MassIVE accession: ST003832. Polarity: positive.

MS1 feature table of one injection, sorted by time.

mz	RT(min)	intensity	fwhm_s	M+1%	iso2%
781.303	18.49	2.3e5	25	-	-
686.329	18.49	2.2e5	19	-	-
275.028	18.49	2.2e5	23	-	-
72.757	18.49	2.2e5	10	-	-
739.312	18.49	2.0e5	25	-	-
422.884	18.49	1.9e5	22	-	-
532.833	18.49	1.9e5	26	-	-
837.725	18.49	1.8e5	9	-	-
497.856	18.49	1.5e5	29	-	-
854.793	18.49	1.4e5	13	-	-
91.420	18.49	1.3e5	17	-	-
89.416	18.49	7.7e4	6	-	-
84.531	18.49	6.8e4	16	-	-
571.850	18.52	4.9e5	23	-	-
519.838	18.52	3.8e5	16	-	-
466.887	18.52	3.2e5	22	-	-
466.841	18.52	2.6e5	29	-	-
824.765	18.52	2.3e5	23	-	-
717.330	18.52	1.9e5	19	-	-
899.728	18.52	1.8e5	19	-	-
292.876	18.52	1.7e5	31	-	-
86.974	18.52	8.6e4	7	-	-
656.802	18.54	4.9e5	13	-	-
603.820	18.54	4.6e5	16	-	-
848.719	18.54	4.4e5	25	-	-
169.980	18.54	4.4e5	31	-	-
667.793	18.54	4.2e5	13	-	-
870.701	18.54	4.2e5	20	-	-
583.810	18.54	4.2e5	15	-	-
740.783	18.54	3.5e5	22	-	-
561.828	18.54	3.4e5	23	-	-
889.746	18.54	3.0e5	20	-	-
711.755	18.54	2.7e5	17	-	-
678.783	18.54	2.5e5	12	-	-
697.321	18.54	2.3e5	20	70	-
843.302	18.54	1.8e5	13	-	-
70.754	18.54	1.8e5	20	-	-
927.285	18.54	1.7e5	16	-	-
122.097	18.54	1.7e5	32	-	-
212.033	18.54	1.5e5	35	-	-
888.709	18.54	1.4e5	19	-	-
70.314	18.54	9.9e4	13	-	-
107.641	18.54	9.1e4	10	-	-
73.195	18.54	8.7e4	26	-	-
85.219	18.54	7.6e4	22	-	-
802.782	18.57	4.7e5	13	-	-
866.759	18.57	4.5e5	26	-	-
976.666	18.57	3.7e5	23	-	-
854.294	18.57	3.5e5	20	-	-
625.802	18.57	2.7e5	16	-	-
939.749	18.57	2.4e5	17	-	-
316.920	18.57	2.3e5	31	-	-
761.793	18.57	2.3e5	13	-	-
793.765	18.57	2.2e5	22	-	-
248.931	18.57	1.9e5	23	-	-
356.913	18.57	1.6e5	29	-	-
835.756	18.57	1.5e5	22	-	-
635.320	18.57	1.4e5	15	-	-
77.643	18.57	1.4e5	17	-	-
980.266	18.57	1.4e5	15	-	-
168.888	18.57	1.3e5	34	-	-
357.908	18.57	1.2e5	23	-	-
689.773	18.57	1.2e5	17	-	-
499.827	18.59	3.7e5	25	-	-
550.838	18.59	3.5e5	19	-	-
729.792	18.59	3.3e5	25	-	-
972.720	18.59	2.7e5	25	-	-
897.756	18.59	2.7e5	19	-	-
709.782	18.59	2.5e5	23	-	-
908.745	18.59	2.5e5	17	-	-
759.321	18.59	2.5e5	17	50	-
896.285	18.59	2.4e5	19	69	-
823.294	18.59	2.4e5	22	-	-
72.758	18.59	2.2e5	10	-	-
235.015	18.59	2.1e5	23	-	-
792.294	18.59	2.1e5	16	-	-
675.338	18.59	1.8e5	22	-	-
700.767	18.59	1.6e5	19	-	-
644.339	18.59	1.6e5	28	-	-
991.760	18.59	1.6e5	32	-	-
82.089	18.59	1.5e5	10	-	-
862.811	18.61	4.9e5	10	-	-
926.784	18.61	4.6e5	19	-	-
645.810	18.61	4.1e5	17	-	-
128.963	18.61	3.9e5	32	-	-
728.321	18.61	3.5e5	10	-	-
637.795	18.61	3.3e5	25	62	-
398.885	18.61	3.3e5	15	-	-
539.847	18.61	3.2e5	23	-	-
886.764	18.61	3.2e5	16	-	-
949.268	18.61	3.1e5	7	-	-
426.868	18.61	3.0e5	31	-	-
105.042	18.61	3.0e5	19	-	-
340.903	18.61	2.7e5	28	-	-
317.916	18.61	2.5e5	22	-	-
705.837	18.61	2.3e5	17	-	-
594.833	18.61	2.3e5	25	-	-
70.315	18.61	2.1e5	19	-	-
750.302	18.61	2.0e5	19	-	-
79.647	18.61	1.9e5	19	-	-
663.847	18.61	1.9e5	13	-	-
104.008	18.61	1.8e5	32	-	-
613.339	18.61	1.8e5	13	-	-
700.796	18.61	1.7e5	28	-	-
655.330	18.61	1.7e5	22	-	-
981.740	18.61	1.6e5	19	-	-
747.829	18.61	1.6e5	26	-	-
885.294	18.61	1.4e5	9	-	-
802.816	18.61	1.3e5	7	-	-
98.309	18.61	1.3e5	16	-	-
91.420	18.61	1.2e5	13	-	-
425.287	18.61	1.1e5	34	-	-
84.970	18.61	8.8e4	16	-	-
128.961	18.64	5.0e5	25	-	-
488.869	18.64	3.0e5	22	-	-
678.769	18.64	2.6e5	13	-	-
274.890	18.64	2.4e5	29	-	-
611.868	18.64	2.3e5	25	-	-
751.774	18.64	2.3e5	28	-	-
572.851	18.64	2.2e5	26	-	-
789.819	18.64	2.2e5	12	-	-
315.906	18.64	2.1e5	7	-	-
994.703	18.64	2.0e5	19	-	-
876.275	18.64	2.0e5	19	-	-
559.856	18.64	1.9e5	22	-	-
666.321	18.64	1.8e5	16	-	-
815.747	18.64	1.8e5	28	-	-
918.269	18.64	1.6e5	20	-	-
941.720	18.64	1.3e5	31	-	-
82.026	18.64	1.2e5	17	-	-
423.879	18.64	1.2e5	9	-	-
123.055	18.64	1.1e5	32	-	-
80.085	18.64	8.7e4	23	-	-
274.922	18.66	3.8e5	34	-	-
770.312	18.66	3.1e5	16	-	-
865.285	18.66	3.0e5	6	-	-
234.902	18.66	2.6e5	7	-	-
413.265	18.66	2.1e5	23	-	-
951.741	18.66	1.8e5	10	-	-
991.259	18.66	1.3e5	13	-	-
340.715	18.66	9.4e4	16	-	-
210.943	18.66	7.7e4	15	-	-
234.908	18.69	3.6e5	16	-	-
170.950	18.69	3.2e5	35	-	-
234.077	18.69	3.0e5	38	-	-
510.851	18.69	2.0e5	25	-	-
213.110	18.69	2.0e5	25	-	-
686.831	18.69	1.9e5	20	-	-
528.855	18.69	1.8e5	16	-	-
275.033	18.69	1.7e5	15	-	-
253.931	18.69	1.3e5	16	-	-
644.839	18.69	1.1e5	9	-	-
708.311	18.71	1.7e5	19	-	-
773.755	18.71	1.6e5	26	-	-
274.791	18.71	1.3e5	12	-	-
688.301	18.71	9.8e4	6	-	-
128.943	18.74	2.6e5	7	-	-
170.097	18.74	1.0e5	78	-	-
286.928	18.74	1.0e5	24	-	-
224.128	18.74	1.0e5	78	-	-
90.091	18.74	9.6e4	12	-	-
234.824	18.76	2.5e5	31	-	-
125.071	18.76	1.6e5	79	-	-
142.967	18.76	1.5e5	16	-	-
677.312	18.76	1.4e5	10	-	-
484.895	18.76	1.2e5	21	-	-
132.066	18.76	9.2e4	82	-	-
329.005	18.76	9.0e4	82	-	-
188.176	18.76	6.7e4	22	-	-
273.167	18.78	7.7e4	16	-	-
100.112	18.78	7.4e4	19	-	-
147.169	18.81	1.4e5	52	-	-
199.181	18.81	9.7e4	76	-	-
145.986	18.81	5.5e4	75	-	-
418.870	18.83	4.8e4	10	-	-
128.991	18.86	5.1e5	12	-	-
235.011	18.86	1.1e5	9	-	-
88.112	18.86	6.7e4	74	-	-
103.955	18.86	6.4e4	72	-	-
162.953	18.86	5.5e4	7	-	-
128.916	18.88	3.1e5	7	-	-
149.023	18.88	3.0e5	72	-	-
186.944	18.91	1.4e5	28	-	-
111.055	18.91	4.8e4	71	-	-
74.096	18.96	6.5e4	72	-	-
378.879	18.96	5.6e4	16	-	-
203.223	18.96	4.9e4	57	-	-
78.956	18.98	3.9e5	6	-	-
140.972	18.98	2.0e5	25	-	-
180.964	18.98	1.6e5	28	-	-
115.050	18.98	7.9e4	68	-	-
158.154	18.98	7.6e4	76	-	-
674.746	18.98	7.4e4	9	-	-
206.943	18.98	5.7e4	10	-	-
420.332	18.98	5.2e4	51	-	-
462.820	19.01	3.3e5	11	-	-
502.813	19.01	1.9e5	11	-	-
568.784	19.01	1.7e5	11	-	-
670.803	19.01	1.1e5	11	-	-
608.803	19.01	8.8e4	11	-	-
648.821	19.01	8.7e4	12	-	-
327.008	19.01	8.5e4	68	-	-
608.777	19.01	8.1e4	11	-	-
436.841	19.01	7.3e4	9	-	-
732.803	19.01	6.7e4	11	-	-
754.783	19.01	5.3e4	8	-	-
798.747	19.01	4.6e4	8	-	-
334.874	19.03	4.9e5	14	-	-
312.892	19.03	2.6e5	15	-	-
440.838	19.03	2.0e5	12	-	-
480.857	19.03	1.8e5	12	-	-
502.839	19.03	1.4e5	12	-	-
542.858	19.03	1.3e5	12	-	-
524.821	19.03	1.3e5	12	-	-
586.821	19.03	1.1e5	11	-	-
564.839	19.03	1.0e5	11	-	-
546.803	19.03	8.5e4	14	-	-
692.784	19.03	8.4e4	9	-	-
630.784	19.03	8.1e4	12	-	-
714.766	19.03	7.1e4	9	-	-
652.766	19.03	6.9e4	9	-	-
736.748	19.03	5.8e4	8	-	-
144.881	19.03	5.4e4	17	-	-
224.912	19.06	2.8e5	12	-	-
418.856	19.06	2.6e5	12	-	-
268.902	19.06	1.7e5	12	-	-
396.874	19.06	1.4e5	12	-	-
186.918	19.06	1.2e5	15	-	-
330.876	19.06	8.6e4	12	-	-
646.758	19.06	6.0e4	9	-	-
358.853	19.06	5.3e4	12	-	-
690.721	19.06	5.2e4	8	-	-
163.071	19.06	5.2e4	75	-	-
518.787	19.08	9.2e4	8	-	-
584.758	19.08	8.8e4	9	-	-
518.813	19.08	7.2e4	9	-	-
144.932	19.08	6.4e4	17	-	-
602.794	19.08	5.3e4	9	-	-
686.776	19.08	5.3e4	8	-	-
624.776	19.08	4.6e4	11	-	-
144.973	19.08	4.5e4	20	-	-
372.829	19.11	3.8e5	11	-	-
412.822	19.11	2.6e5	9	-	-
478.794	19.11	1.7e5	11	-	-
228.910	19.11	1.5e5	15	-	-
434.830	19.11	1.3e5	9	-	-
456.812	19.11	8.9e4	9	-	-
600.732	19.11	7.2e4	8	-	-
580.813	19.11	6.6e4	9	-	-
540.795	19.11	6.2e4	8	-	-
534.761	19.11	5.7e4	9	-	-
664.794	19.11	5.2e4	12	-	-
562.776	19.11	5.0e4	8	-	-
350.848	19.13	2.7e5	9	-	-
428.796	19.13	1.7e5	9	-	-
96.928	19.13	1.5e5	5	-	-
328.866	19.13	1.4e5	14	-	-
494.768	19.13	1.3e5	9	-	-
144.921	19.13	1.0e5	12	-	-
496.831	19.13	9.7e4	11	-	-
144.934	19.13	9.4e4	14	-	-
412.848	19.13	8.8e4	11	-	-
574.805	19.13	8.3e4	12	-	-
512.805	19.13	8.3e4	11	-	-
558.831	19.13	8.0e4	9	-	-
240.886	19.13	7.6e4	12	-	-
374.827	19.13	5.8e4	9	-	-
390.801	19.13	5.7e4	12	-	-
702.750	19.13	5.5e4	9	-	-
284.876	19.13	5.2e4	14	-	-
680.767	19.13	5.0e4	8	-	-
388.803	19.16	2.6e5	11	-	-
244.884	19.16	1.1e5	18	-	-
450.804	19.16	9.3e4	11	-	-
472.786	19.16	7.7e4	9	-	-
160.893	19.16	7.0e4	14	-	-
534.787	19.16	5.2e4	11	-	-
696.742	19.16	4.9e4	9	-	-
616.705	19.16	4.8e4	8	-	-
718.724	19.16	4.7e4	8	-	-
366.821	19.18	2.0e5	15	-	-
80.954	19.18	1.6e5	21	-	-
324.830	19.18	1.4e5	12	-	-
444.770	19.18	1.2e5	11	-	-
510.742	19.18	1.1e5	9	-	-
488.760	19.18	6.2e4	11	-	-
612.760	19.18	5.7e4	12	-	-
596.787	19.18	5.3e4	11	-	-
550.760	19.18	4.9e4	11	-	-
650.716	19.18	4.7e4	11	-	-
466.778	19.21	1.0e5	15	-	-
160.908	19.21	9.4e4	25	-	-
428.822	19.21	8.3e4	18	-	-
164.898	19.21	7.7e4	25	-	-
104.071	19.21	7.3e4	78	-	-
368.819	19.21	5.9e4	11	-	-
406.775	19.21	5.5e4	18	-	-
160.847	19.21	5.0e4	11	-	-
156.946	19.21	4.8e4	26	-	-
346.837	19.21	4.7e4	20	-	-
750.671	19.21	4.6e4	12	-	-
712.715	19.21	4.6e4	11	-	-
734.698	19.21	4.5e4	9	-	-
129.139	19.24	3.8e5	104	-	-
404.777	19.24	2.0e5	15	-	-
344.840	19.24	1.8e5	18	-	-
528.779	19.24	9.4e4	15	-	-
460.744	19.24	9.2e4	15	-	-
590.779	19.24	8.6e4	14	-	-
526.716	19.24	7.7e4	12	-	-
504.734	19.24	5.9e4	17	-	-
382.795	19.26	2.6e5	20	-	-
420.751	19.26	1.6e5	25	-	-
340.803	19.26	1.2e5	18	-	-
160.895	19.26	1.1e5	17	-	-
606.753	19.26	9.9e4	23	-	-
482.752	19.26	9.4e4	22	-	-
542.690	19.26	8.2e4	17	-	-
628.734	19.26	8.0e4	15	-	-
160.907	19.26	7.4e4	17	-	-
322.857	19.26	7.2e4	22	-	-
202.180	19.26	5.3e4	68	-	-
160.955	19.26	5.2e4	23	-	-
130.050	19.26	4.6e4	72	-	-
338.806	19.29	4.1e5	20	-	-
260.857	19.29	3.8e5	22	-	-
250.051	19.29	3.3e5	45	-	-
218.866	19.29	2.7e5	22	-	-
444.796	19.29	1.4e5	20	-	-
191.128	19.29	1.3e5	84	-	-
176.867	19.29	7.9e4	25	-	-
262.856	19.29	7.6e4	22	-	-
101.071	19.29	7.4e4	67	-	-
384.793	19.29	7.3e4	20	-	-
74.060	19.29	7.2e4	76	-	-
362.811	19.29	7.1e4	18	-	-
476.718	19.29	6.4e4	25	-	-
176.882	19.29	5.9e4	23	-	-
243.980	19.29	5.7e4	37	-	-
566.734	19.29	5.7e4	14	-	-
422.749	19.29	5.6e4	18	-	-
446.794	19.29	5.5e4	17	-	-
666.690	19.29	4.4e4	18	-	-
354.779	19.31	2.9e5	28	-	-
360.813	19.31	2.3e5	22	-	-
398.769	19.31	2.2e5	28	-	-
138.920	19.31	1.6e5	25	-	-
228.196	19.31	1.2e5	66	15	-
544.753	19.31	1.1e5	22	-	-
644.708	19.31	1.1e5	31	15	45
356.778	19.31	9.7e4	26	-	-
560.726	19.31	9.7e4	29	-	-
400.767	19.31	7.7e4	28	-	-
582.708	19.31	6.7e4	32	-	-
462.768	19.31	6.0e4	25	-	-
522.771	19.31	5.5e4	28	-	-
608.751	19.31	4.7e4	22	-	-
460.770	19.34	1.7e5	28	-	-
622.726	19.34	1.1e5	29	-	-
520.709	19.34	6.0e4	22	-	-
782.619	19.34	5.6e4	31	-	-
728.690	19.34	5.3e4	17	-	-
562.724	19.34	4.9e4	23	-	-
478.742	19.34	4.8e4	25	-	-
234.918	19.36	3.0e5	12	-	-
290.884	19.36	2.6e5	11	-	-
168.946	19.36	2.1e5	8	-	-
160.896	19.36	1.1e5	15	-	-
176.883	19.36	7.3e4	22	-	-
498.726	19.36	6.7e4	26	-	-
682.663	19.36	6.5e4	29	-	-
558.663	19.36	5.7e4	36	-	-
766.645	19.36	5.3e4	22	-	-
177.879	19.39	1.4e5	25	-	-
234.840	19.39	1.3e5	20	-	-
278.829	19.39	1.2e5	23	-	-
436.725	19.39	1.0e5	29	-	-
178.879	19.39	6.7e4	25	-	-
744.664	19.39	5.9e4	31	39	-
276.831	19.41	4.4e5	20	-	-
232.842	19.41	4.3e5	20	-	-
376.787	19.41	2.7e5	22	-	-
316.785	19.41	2.0e5	22	-	-
370.753	19.41	1.3e5	25	-	-
476.744	19.41	1.2e5	22	-	-
414.743	19.41	1.2e5	25	-	-
338.831	19.41	1.0e5	23	-	-
660.682	19.41	1.0e5	26	-	-
378.785	19.41	8.6e4	23	-	-
438.788	19.41	6.2e4	23	-	-
598.682	19.41	6.0e4	26	-	-
676.654	19.41	5.9e4	23	-	-
624.724	19.41	5.4e4	29	-	-
416.741	19.41	5.2e4	25	-	-
536.683	19.41	4.8e4	26	-	-
452.699	19.41	4.5e4	23	-	-
640.698	19.41	4.4e4	23	-	-
172.919	19.44	5.7e4	32	-	-
574.637	19.44	4.4e4	26	-	-
638.700	19.49	7.3e4	23	-	-
